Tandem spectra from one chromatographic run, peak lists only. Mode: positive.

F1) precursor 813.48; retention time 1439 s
259.1667	2
309.2809	14
397.2000	7
411.7434	18
513.5858	27
531.4419	9
559.1970	14
562.6765	23
573.4538	20
587.5257	100
625.5300	20
677.1254	9
753.0141	24
766.7681	59
777.3284	22
789.5000	4
794.8666	34
795.4375	33

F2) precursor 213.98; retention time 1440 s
74.0404	2
87.9590	8
108.0767	4
118.9181	7
125.1301	6
125.9787	5
153.2000	4
153.9967	8
158.1126	15
167.1305	9
169.1001	3
171.0678	35
171.9037	4
172.8376	100
173.9928	3
185.0994	16
186.0883	6
187.1192	5
195.1842	16
196.1387	26
198.0662	5
201.9093	6

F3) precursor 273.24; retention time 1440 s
135.0152	28
142.8962	8
147.1471	11
160.8795	2
163.1512	3
171.0826	5
175.2096	6
181.0643	4
188.8240	4
189.9811	3
194.9482	5
202.2479	2
203.0845	4
205.2386	3
213.2657	6
214.9819	4
217.1793	4
226.9832	4
227.9120	100
229.2436	8
230.7641	3
231.9327	15
240.7948	3
255.1682	51
255.9495	3
258.2815	12

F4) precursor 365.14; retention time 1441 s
134.9523	23
148.0496	33
150.8820	13
176.8203	28
177.9583	11
197.0279	14
203.2072	38
205.0141	22
216.2261	27
217.2154	14
223.1802	32
224.1175	43
231.0909	83
235.1972	34
239.2795	28
242.9530	86
244.0675	25
261.1782	29
263.3062	31
265.2149	51
272.0982	36
279.0901	29
285.0510	22
290.9224	28
297.3054	51
305.2004	57
309.2856	19
315.0386	14
317.2846	13
319.2148	42
322.3000	16
329.0843	24
331.3396	35
333.0546	24
337.3500	22
347.3233	100

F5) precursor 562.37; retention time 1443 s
175.2001	10
279.0679	46
306.0833	5
331.0059	26
343.3346	31
346.0833	8
371.4167	5
375.3766	20
384.1620	23
390.3333	5
391.0531	14
405.4661	10
414.3946	37
436.0707	28
447.4466	55
464.4344	43
481.0978	33
484.0790	25
504.0833	4
516.8845	75
524.8720	17
526.5834	4
532.4302	100
533.5447	23
543.0560	32
545.2549	23

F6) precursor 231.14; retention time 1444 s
80.9699	3
95.0308	8
109.0540	9
116.9443	4
129.0309	4
134.9271	17
136.9729	3
143.0237	4
145.0564	4
146.8605	5
149.1562	25
167.0592	15
170.9863	23
173.0477	9
175.1843	41
185.1275	29
187.0776	23
189.0747	57
191.1801	12
195.1866	34
199.2005	6
202.0337	3
203.1331	100
213.0694	60
213.9669	11
216.1248	3
216.9986	8

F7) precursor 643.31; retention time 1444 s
205.1382	17
206.8808	14
212.1130	11
263.1552	32
299.9207	23
329.2579	67
362.7778	36
369.1268	18
402.6667	4
487.5290	13
525.2255	36
526.9520	21
560.3254	53
561.1818	59
573.5739	22
575.0731	25
576.9915	62
583.3787	9
596.8905	41
606.5644	34
607.3881	63
613.5527	70
615.2792	16
624.9555	100
643.3194	35

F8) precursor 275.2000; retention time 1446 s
105.1127	12
108.0182	8
111.0384	4
133.0805	10
145.1626	12
147.1870	5
154.9704	6
157.1131	8
159.1839	22
161.1841	12
163.1358	6
167.9981	32
169.0483	23
171.0895	13
173.1359	83
177.2026	5
181.1521	27
183.0815	15
191.1819	13
193.1043	37
197.1638	35
205.1637	8
211.1384	9
215.1499	34
229.2811	26
232.0777	7
233.1105	22
234.0136	9
239.2866	90
242.9305	6
246.1263	16
246.9784	10
254.7406	36
257.1796	100
258.0430	6
260.1971	12

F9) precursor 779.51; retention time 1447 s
353.2939	21
379.1483	24
389.2148	15
399.0543	31
459.1176	14
581.8794	57
600.0677	35
621.4827	26
703.6229	21
710.5388	14
719.2396	100
719.7445	99
722.2000	67
733.2370	23
747.4902	30

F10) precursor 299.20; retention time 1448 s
105.1450	6
134.8776	5
141.0167	5
147.0660	12
152.9509	2
157.0375	9
160.9079	2
167.0651	3
169.1017	6
170.8492	3
172.0178	4
173.1439	14
179.0287	3
182.9069	7
185.1243	16
187.1058	4
199.2544	32
201.0400	2
209.2044	2
213.0682	5
215.2299	10
219.0375	2
226.1530	3
237.2557	8
239.0059	12
242.7869	2
253.2583	14
257.1755	20
258.1097	7
263.1522	29
267.0696	7
271.2299	11
281.2007	100
282.0332	7
284.9464	3
299.2024	27

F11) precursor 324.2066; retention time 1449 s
149.1049	2
174.9994	2
213.0466	6
266.1619	3
268.1248	31
269.1056	100
289.2858	3
307.2259	5

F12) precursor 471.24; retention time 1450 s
176.8427	15
194.9461	7
205.7953	3
217.0868	4
217.9391	74
252.3191	7
263.0365	3
272.2438	4
273.0424	3
273.9387	11
281.1487	15
289.8404	3
303.9286	6
313.9420	3
323.2568	8
332.7818	6
343.0306	2
350.3677	4
368.3027	7
370.1266	3
371.0813	6
383.1270	2
384.3127	7
387.4381	6
389.1967	4
403.2092	7
424.3640	12
425.0054	16
429.4024	7
430.0338	100
433.0927	8
435.3911	2
446.2557	16
452.3045	27
453.2640	66
454.2949	12

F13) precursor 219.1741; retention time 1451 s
89.0169	5
118.9722	4
121.1151	10
122.0177	3
123.1071	3
131.0129	2
133.0087	3
135.0164	22
136.0542	6
136.9842	5
145.1815	4
145.9772	3
149.0249	5
161.0354	14
163.0670	100
177.0795	14
178.0400	7
191.1495	7
201.0804	11
203.1704	87
205.0759	4

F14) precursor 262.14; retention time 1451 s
145.0687	3
146.0038	3
160.0942	5
202.1611	40
203.0805	12
206.1319	100
207.0534	7
219.9352	7
220.8421	5
232.2051	7
240.9556	11
243.1970	6
244.1332	11
245.0189	2
247.1362	83
248.2594	2

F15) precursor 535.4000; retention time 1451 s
174.9552	16
219.0259	4
249.2118	3
257.0005	19
261.1551	19
319.9698	3
338.2085	8
341.3994	10
357.4142	7
364.3377	8
393.4248	9
407.0717	10
411.2097	30
413.2427	15
419.4950	10
430.8201	15
452.2881	9
453.0645	12
454.1982	6
463.3907	3
469.0506	3
475.4812	29
498.7248	9
517.2532	21
518.0615	61
519.0701	8
526.2076	22
526.8185	100

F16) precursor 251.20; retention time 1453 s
106.9728	3
116.8488	3
119.0697	4
130.9409	16
133.0408	2
137.1724	20
139.0266	21
151.1722	4
153.0910	3
157.1462	3
163.1568	3
169.1737	3
171.1164	8
185.0480	100
192.9772	12
195.1819	5
202.1758	3
209.1605	12
215.2198	5
222.1732	5
223.1201	7
233.1192	37
236.0904	12

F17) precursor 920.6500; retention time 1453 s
376.8906	19
639.4934	41
730.1667	8
732.3952	46
733.1938	20
734.8350	58
828.4061	100
884.2156	33

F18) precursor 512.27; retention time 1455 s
169.7883	22
185.0396	24
198.9501	23
213.0569	25
221.1209	21
237.0695	19
304.9588	20
311.2156	7
313.9445	14
318.8524	38
327.3826	7
331.2914	19
366.1814	81
385.7917	20
387.1902	9
415.3792	8
430.5201	68
439.6791	23
450.0833	2
453.5551	70
458.5467	14
466.2116	6
466.7574	88
467.3625	16
473.4513	16
476.6667	3
488.9771	63
493.1266	20
494.3778	36
495.1585	100
502.1667	4

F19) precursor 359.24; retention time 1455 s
123.1529	5
135.1092	3
161.1345	7
163.1650	8
181.0394	4
199.2443	5
212.1304	3
214.0997	9
235.1288	3
238.1967	4
251.1416	6
265.2584	5
272.1985	2
276.2081	10
278.2649	12
287.2485	8
288.2216	10
291.0287	6
298.3622	3
307.2354	8
314.2128	10
315.9754	3
317.0966	5
318.0519	100
319.0900	5
323.2775	9
331.1426	6
332.1652	5
340.3595	8
341.1890	64
343.2485	7

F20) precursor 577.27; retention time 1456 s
173.0847	2
185.1916	4
201.1752	4
241.2650	22
258.9475	12
333.0946	4
343.1187	3
350.7837	8
389.3093	16
409.1499	8
460.7311	5
461.7526	3
464.9514	3
476.9774	6
479.1183	3
485.2294	3
488.1578	2
490.7248	5
494.4836	4
495.2819	2
497.5856	4
505.0974	3
508.1442	3
514.3612	3
517.0394	6
518.2891	2
523.2595	4
541.2521	4
542.0025	4
544.3839	7
559.2555	100
566.3351	5

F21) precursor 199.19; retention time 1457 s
67.9029	9
70.0037	9
70.9306	11
80.9910	26
81.9585	4
82.9380	48
83.9548	20
85.9035	6
93.1276	5
95.0275	21
96.0661	13
97.0227	37
98.0314	30
100.0156	12
106.9333	6
108.0638	23
110.0542	14
111.0274	13
111.8781	18
115.1114	18
121.0045	28
122.1146	15
124.9856	18
128.1609	4
129.1214	5
133.1157	4
136.0732	8
153.0556	10
157.0839	4
158.0517	26
163.0928	14
167.1526	5
171.1593	12
177.1997	5
181.1661	100
181.8188	7

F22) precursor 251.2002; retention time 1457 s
120.1217	7
120.9946	53
130.8695	11
131.9728	8
137.0924	60
138.0003	19
139.0283	86
140.0645	61
147.1389	8
165.0179	29
170.0424	17
170.8784	9
174.0925	23
175.9918	68
178.1782	21
184.1376	27
185.0773	15
185.9009	80
192.9576	24
196.1083	100
205.9978	27
210.0031	27
210.9408	57
212.1206	9
216.1589	67
222.0871	23
224.1763	44
234.0422	38
234.9723	40
236.1442	41
237.0622	24

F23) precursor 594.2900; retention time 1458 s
199.9167	2
241.2500	2
267.0044	11
311.1964	7
329.0990	15
351.0232	33
353.1265	9
393.0823	16
413.2038	13
478.4605	21
492.3669	6
510.3333	3
511.5409	11
512.2419	32
513.4105	26
531.4919	17
534.3179	14
535.4180	12
536.2778	10
541.2681	35
544.3386	11
547.7968	22
548.3156	23
559.3050	100
561.2762	8
566.3594	6
575.7713	11
577.1276	80

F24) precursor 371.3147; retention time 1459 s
110.9129	15
128.9434	64
147.0180	45
195.1268	5
220.1886	4
228.1212	8
235.2396	11
259.1181	100
268.1715	4
270.2857	3
283.2421	10
284.1548	3
284.9364	6
289.3624	5
290.3169	6
295.2391	4
297.2316	4
298.2370	5
304.2516	3
307.0080	4
307.8911	3
309.1696	6
312.0730	3
313.1442	6
319.1299	2
327.1743	4
328.3126	5
329.1231	24
330.1547	5
335.3700	10
343.3260	5
344.1122	2
352.6733	13
353.2789	22
354.4204	4
356.2033	3

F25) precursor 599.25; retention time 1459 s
204.0385	7
249.1838	6
265.2575	4
299.2804	2
321.2529	2
341.0523	9
348.3644	3
349.1847	5
352.0011	5
371.2509	3
373.2699	66
400.8668	3
433.3991	4
482.5768	3
500.4562	3
519.0303	3
519.5311	3
540.3747	11
554.6896	12
562.5728	5
563.9066	7
568.4188	6
580.3808	16
581.1580	100

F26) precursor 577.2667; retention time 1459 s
171.1483	15
230.9688	8
241.0653	10
259.2348	4
279.1323	3
296.0867	4
301.1602	5
306.2793	7
322.1771	10
331.3146	3
334.3138	7
350.2072	3
351.4009	25
352.3422	27
353.0115	6
417.2910	3
426.3064	12
460.3278	3
461.8238	4
464.1325	3
466.0886	4
467.2119	4
479.3368	7
481.2345	4
490.2835	5
496.2977	21
499.1239	3
500.4318	16
500.9783	9
510.2607	6
518.7313	4
529.9191	7
541.4035	5
541.9797	5
559.2700	100
560.1890	87

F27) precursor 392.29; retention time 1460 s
148.9421	100
149.9897	36
166.9455	29
168.0907	7
231.2854	2
252.1550	2
261.1997	3
261.8065	9
278.9395	4
280.0822	35
293.3227	4
296.2425	3
302.3083	3
310.1776	10
330.2699	3
346.9515	3
348.2390	3
368.8802	8
374.1016	12
374.8196	10

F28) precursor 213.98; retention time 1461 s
81.0598	14
88.0762	18
95.0471	9
119.0904	8
151.1775	10
153.1991	6
154.8569	6
157.1948	4
157.9937	6
167.1686	14
170.0953	11
171.1730	74
172.1380	12
172.9801	100
176.9027	5
185.1182	18
193.7772	13
195.0900	41
196.0611	17

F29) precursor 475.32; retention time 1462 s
136.0355	5
160.8720	5
172.9824	6
181.0941	8
221.2142	4
228.2788	8
233.0437	4
265.0338	9
278.2165	12
295.9833	7
314.2181	3
318.9370	8
334.2188	4
338.1384	4
349.7958	4
359.1222	6
361.8875	20
367.2419	7
371.9877	5
387.1606	5
394.2621	60
414.3863	31
415.3707	7
419.1630	12
421.3304	8
428.9958	10
432.2714	39
433.2765	45
438.3613	5
439.1298	12
443.1483	7
456.4447	31
457.2008	100
458.0753	14
458.7112	11
460.9423	3

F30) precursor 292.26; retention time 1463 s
100.0088	3
156.0948	2
161.1592	5
168.0920	2
180.0262	4
187.0095	3
190.9354	3
219.1204	100
224.2736	14
236.1619	2
250.3163	4
250.8940	6
261.1047	3
263.9690	7
264.9208	3
274.1841	14
289.8395	4

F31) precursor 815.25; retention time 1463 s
532.3333	9
569.1320	29
621.2347	37
656.1990	100
680.6846	56
768.9501	43
782.7302	68

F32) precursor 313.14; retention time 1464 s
91.0119	8
147.1660	5
149.0270	29
167.9872	3
185.0915	3
204.2192	3
204.9024	100
231.0213	3
238.2148	3
238.8863	10
240.2260	3
245.1990	5
251.1420	2
271.2492	6
271.8463	2
277.3079	2
281.0765	4
285.1752	2
295.0711	18
296.0462	9
298.0150	2

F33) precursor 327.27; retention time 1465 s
111.0952	3
137.0669	7
142.9083	4
149.1282	4
153.1122	20
175.0295	4
187.0536	5
197.1779	3
206.7786	3
212.9539	3
214.8904	47
216.9248	3
219.0428	4
223.0907	3
227.0359	12
228.0728	23
229.1364	8
232.9870	55
234.0131	4
234.9476	4
242.1453	4
242.8951	4
245.0854	20
249.2839	4
250.9402	4
253.2381	4
273.0973	5
283.2003	2
285.9756	5
290.8920	24
294.2909	3
295.2293	6
298.1523	6
299.1832	5
309.2534	100
310.0618	10

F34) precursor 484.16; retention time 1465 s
167.0948	3
174.1438	4
260.2980	4
284.1165	11
284.9635	5
286.9787	4
301.0103	3
306.0374	100
307.0869	20
319.8517	4
333.2657	3
366.3822	4
379.2219	6
401.4563	2
403.2288	3
420.2749	4
438.5180	4
442.9180	6
453.3182	4
455.8351	2
456.5591	3
465.3768	12
466.3242	18
475.6744	2

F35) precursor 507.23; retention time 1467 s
205.0893	15
220.1296	8
221.2825	8
235.2193	10
259.0996	23
284.0304	79
295.1708	18
311.1417	51
321.1653	14
322.0308	5
327.2536	11
335.1305	10
366.1373	47
368.8333	3
381.3189	78
387.7861	54
400.4422	11
401.0360	8
421.2388	22
422.4318	20
424.1708	27
425.2913	70
439.2030	10
447.1667	32
449.3316	14
462.1308	37
470.8310	10
475.0670	21
487.3246	20
488.6523	100
489.2288	65

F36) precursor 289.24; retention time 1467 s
121.1130	7
125.1169	3
127.0411	12
144.0778	10
147.0762	8
157.2046	8
159.1346	22
168.9547	7
186.9184	5
189.1892	16
190.8121	15
203.0478	15
204.1293	6
211.2158	10
215.9700	5
219.1719	9
220.2090	21
220.9636	40
229.1524	15
231.2522	11
243.0933	19
245.2330	16
247.1683	12
247.7467	10
271.1491	100
272.2788	52
273.2402	10

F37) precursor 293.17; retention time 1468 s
93.0705	6
120.9886	7
125.0052	7
134.8722	7
138.0775	7
144.9132	8
159.0403	19
163.0367	42
171.1879	17
175.8311	10
185.2251	7
191.0917	75
205.0951	19
206.9317	29
210.1965	11
219.0443	100
220.1310	32
222.0992	21
224.2316	11
230.0358	7
233.8312	7
237.1495	27
241.1640	13
243.2042	31
245.0294	6
247.2193	6
250.1504	12
251.0675	48
253.1638	5
257.1033	7
260.8110	19
263.2835	6
265.0349	7
275.2929	89
276.1130	10
278.1816	13

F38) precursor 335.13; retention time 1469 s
99.0345	3
113.0704	8
156.9620	4
159.1128	5
168.9656	9
173.1265	5
179.1971	3
215.0569	3
217.1371	3
219.0532	12
227.1576	11
229.0786	8
231.2324	6
235.8649	8
258.8940	8
265.2180	8
267.2133	10
275.0220	10
277.0010	7
279.0864	12
283.0924	9
288.2645	10
289.3630	5
289.9787	8
291.7234	3
293.0106	81
294.1234	2
299.3652	12
316.3329	12
317.2340	100
319.1040	8
320.2481	9

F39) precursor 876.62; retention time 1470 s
455.8249	42
549.8909	100
558.6913	13
559.2346	29

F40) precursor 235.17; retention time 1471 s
96.9984	3
132.9056	2
144.8973	2
177.1308	2
179.0945	100
189.0516	3
190.2350	3
191.1963	3
193.2044	6
193.8337	3
207.0243	5
216.7983	5
218.0582	2

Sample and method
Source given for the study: sea water
Acquired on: TSQ Vantage (Thermo Scientific)
Sample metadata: setting: coastal bay, surface water; method: reverse phase LC, TSQ Vantage SRM, ESI; material: surface seawater
Project: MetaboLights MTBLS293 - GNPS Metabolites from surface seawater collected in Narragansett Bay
